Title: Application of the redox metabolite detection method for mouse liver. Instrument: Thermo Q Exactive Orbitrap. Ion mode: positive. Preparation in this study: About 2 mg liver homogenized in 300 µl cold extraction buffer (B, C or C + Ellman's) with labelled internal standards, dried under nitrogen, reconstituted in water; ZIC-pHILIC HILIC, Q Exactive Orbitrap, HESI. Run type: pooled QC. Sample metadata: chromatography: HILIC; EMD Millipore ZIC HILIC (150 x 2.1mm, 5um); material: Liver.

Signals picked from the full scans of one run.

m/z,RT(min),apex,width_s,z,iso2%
74.104,0.09,9.4e4,14,-,-
392.167,0.17,3.7e4,23,-,-
119.085,0.19,1.2e5,120,-,-
758.219,0.19,2.9e4,9,-,-
126.128,0.22,4.8e4,30,-,-
898.782,0.24,3.4e4,15,-,-
464.144,0.24,3.0e4,14,-,-
357.282,0.27,3.5e4,18,-,-
177.055,0.27,3.4e4,33,-,-
124.076,0.27,2.7e4,14,-,-
253.180,0.29,4.0e4,86,-,-
710.628,0.29,3.8e4,14,-,-
251.047,0.29,3.2e4,93,-,-
436.399,0.29,3.1e4,11,-,-
135.080,0.29,2.9e4,75,-,-
96.044,0.29,2.9e4,86,-,-
560.415,0.32,4.6e4,9,-,-
125.096,0.32,3.3e4,30,-,-
280.162,0.32,2.9e4,14,-,-
588.447,0.32,2.8e4,23,-,-
138.091,0.34,3.9e4,18,-,-
177.091,0.34,3.5e4,23,-,-
480.234,0.34,3.5e4,86,-,-
477.325,0.34,3.1e4,18,-,-
139.075,0.34,2.9e4,9,-,-
74.113,0.37,1.6e5,15,-,-
392.373,0.37,3.4e4,26,-,-
264.253,0.37,3.0e4,29,-,-
291.253,0.37,2.6e4,23,-,-
150.091,0.37,2.4e4,8,-,-
405.300,0.37,2.4e4,17,-,-
128.071,0.39,3.5e4,78,-,-
151.012,0.39,3.1e4,23,-,-
118.068,0.39,2.8e4,15,-,-
141.066,0.39,2.6e4,9,-,-
337.143,0.42,3.1e4,20,-,-
220.199,0.44,3.1e4,41,-,-
179.997,0.44,2.9e4,9,-,-
185.117,0.44,2.7e4,42,-,-
122.060,0.44,2.5e4,21,-,-
